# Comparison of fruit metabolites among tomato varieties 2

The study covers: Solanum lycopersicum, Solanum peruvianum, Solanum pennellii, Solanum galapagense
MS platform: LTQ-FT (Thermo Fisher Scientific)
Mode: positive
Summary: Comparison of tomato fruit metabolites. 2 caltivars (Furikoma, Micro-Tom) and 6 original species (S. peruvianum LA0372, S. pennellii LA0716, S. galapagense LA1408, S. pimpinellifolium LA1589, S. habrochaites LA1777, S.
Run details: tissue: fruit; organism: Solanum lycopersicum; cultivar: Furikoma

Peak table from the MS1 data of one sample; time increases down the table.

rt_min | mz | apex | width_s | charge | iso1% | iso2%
26.58 | 1125.683 | 5.5e3 | 25 | - | - | -
26.58 | 1101.727 | 5.3e3 | 18 | - | - | -
26.64 | 289.070 | 2.1e4 | 8 | - | - | -
26.68 | 378.038 | 3.2e4 | 59 | - | - | -
26.68 | 266.232 | 3.0e4 | 38 | - | - | -
26.68 | 239.212 | 1.5e4 | 29 | - | - | -
26.68 | 811.436 | 6.7e3 | 47 | - | - | -
26.75 | 540.938 | 1.2e4 | 75 | - | - | -
26.78 | 236.114 | 6.7e3 | 16 | - | - | -
26.78 | 609.310 | 5.8e3 | 41 | - | - | -
26.82 | 142.097 | 5.8e4 | 10 | - | - | -
26.82 | 224.186 | 1.5e4 | 33 | - | - | -
26.85 | 309.998 | 1.5e4 | 101 | - | - | -
26.85 | 1101.660 | 8.5e3 | 96 | - | - | -
26.89 | 841.310 | 2.5e4 | 8 | - | - | -
26.89 | 818.411 | 1.6e4 | 123 | - | - | -
26.89 | 541.616 | 1.1e4 | 14 | - | - | -
26.89 | 266.229 | 5.1e3 | 14 | - | - | -
26.89 | 810.339 | 4.6e3 | 18 | - | - | -
26.99 | 610.294 | 1.5e4 | 338 | - | - | -
26.99 | 810.874 | 1.0e4 | 65 | - | - | -
27.02 | 1124.679 | 1.7e4 | 135 | - | - | -
27.02 | 199.029 | 9.2e3 | 77 | - | - | -
27.06 | 539.627 | 8.5e3 | 11 | - | - | -
27.06 | 469.347 | 5.4e3 | 17 | - | - | -
27.10 | 207.159 | 1.3e4 | 36 | - | - | -
27.10 | 611.274 | 4.5e3 | 21 | - | - | -
27.13 | 379.039 | 5.9e4 | 15 | - | - | -
27.13 | 239.212 | 1.6e4 | 19 | - | - | -
27.13 | 269.810 | 8.6e3 | 53 | - | - | -
27.13 | 546.278 | 7.8e3 | 34 | - | - | -
27.13 | 1102.664 | 5.3e3 | 45 | - | - | -
27.17 | 224.186 | 1.3e4 | 11 | - | - | -
27.17 | 609.240 | 7.0e3 | 56 | - | - | -
27.17 | 612.290 | 6.7e3 | 15 | - | - | -
27.17 | 612.207 | 5.9e3 | 15 | - | - | -
27.17 | 610.304 | 4.5e3 | 15 | - | - | -
27.20 | 198.185 | 1.4e4 | 17 | - | - | -
27.20 | 217.040 | 4.4e3 | 28 | - | - | -
27.24 | 810.372 | 1.2e4 | 165 | - | - | -
27.24 | 540.955 | 4.3e3 | 19 | - | - | -
27.28 | 266.232 | 2.7e4 | 9 | - | - | -
27.28 | 1118.688 | 7.7e3 | 71 | - | - | -
27.35 | 142.097 | 5.6e4 | 34 | - | - | -
27.35 | 469.353 | 2.7e4 | 227 | - | - | -
27.35 | 224.185 | 1.5e4 | 17 | - | - | -
27.35 | 810.872 | 1.1e4 | 36 | - | - | -
27.38 | 198.185 | 1.6e4 | 41 | - | - | -
27.38 | 359.749 | 1.0e4 | 73 | - | - | -
27.42 | 195.088 | 7.3e3 | 59 | - | - | -
27.42 | 834.406 | 6.3e3 | 23 | - | - | -
27.49 | 143.118 | 1.1e4 | 23 | - | - | -
27.52 | 142.098 | 5.3e4 | 15 | - | - | -
27.52 | 539.620 | 1.1e4 | 62 | - | - | -
27.56 | 382.029 | 1.2e4 | 11 | - | - | -
27.56 | 271.188 | 7.0e3 | 53 | - | - | -
27.56 | 811.382 | 5.8e3 | 26 | - | - | -
27.59 | 235.182 | 3.1e4 | 17 | - | - | -
27.59 | 810.447 | 6.1e3 | 28 | - | - | -
27.63 | 269.812 | 9.7e3 | 58 | - | - | -
27.63 | 540.621 | 5.5e3 | 30 | - | - | -
27.66 | 540.604 | 1.3e4 | 101 | - | - | -
27.70 | 236.184 | 5.4e4 | 32 | - | - | -
27.74 | 541.275 | 1.2e4 | 11 | 3 | 86 | -
27.74 | 609.309 | 5.7e3 | 13 | - | - | -
27.74 | 378.019 | 4.0e3 | 17 | - | - | -
27.77 | 142.097 | 5.0e4 | 26 | - | - | -
27.77 | 612.207 | 5.0e3 | 11 | - | - | -
27.81 | 266.232 | 3.3e4 | 145 | - | - | -
27.81 | 551.854 | 4.7e3 | 13 | - | - | -
27.88 | 541.615 | 1.2e4 | 13 | - | - | -
27.88 | 380.042 | 7.5e3 | 37 | - | - | -
27.88 | 377.034 | 4.9e3 | 26 | - | - | -
27.91 | 1139.650 | 1.8e4 | 138 | - | - | -
27.95 | 207.159 | 1.4e4 | 42 | - | - | -
27.95 | 308.000 | 1.3e4 | 37 | - | - | -
27.95 | 812.419 | 8.9e3 | 52 | - | - | -
27.95 | 1102.664 | 6.7e3 | 27 | - | - | -
27.95 | 810.341 | 5.6e3 | 19 | - | - | -
27.99 | 143.118 | 1.1e4 | 54 | - | - | -
27.99 | 1120.726 | 8.9e3 | 49 | - | - | -
27.99 | 215.848 | 7.2e3 | 15 | - | - | -
27.99 | 780.534 | 6.2e3 | 26 | - | - | -
27.99 | 811.373 | 5.2e3 | 38 | - | - | -
28.02 | 378.038 | 2.9e4 | 32 | - | - | -
28.02 | 810.900 | 2.8e4 | 19 | - | - | -
28.02 | 1123.676 | 2.5e4 | 178 | - | - | -
28.02 | 199.029 | 1.0e4 | 17 | - | - | -
28.02 | 539.610 | 9.6e3 | 37 | - | - | -
28.06 | 142.097 | 5.2e4 | 19 | - | - | -
28.06 | 249.206 | 2.9e4 | 101 | - | - | -
28.06 | 469.354 | 2.8e4 | 40 | - | - | -
28.06 | 224.186 | 1.5e4 | 58 | - | - | -
28.06 | 382.029 | 1.4e4 | 58 | - | - | -
28.06 | 609.239 | 6.9e3 | 32 | - | - | -
28.17 | 198.185 | 1.5e4 | 81 | - | - | -
28.20 | 378.024 | 7.6e3 | 16 | - | - | -
28.23 | 810.842 | 5.1e3 | 41 | - | - | -
28.31 | 271.188 | 1.2e4 | 30 | - | - | -
28.31 | 782.551 | 4.9e3 | 20 | - | - | -
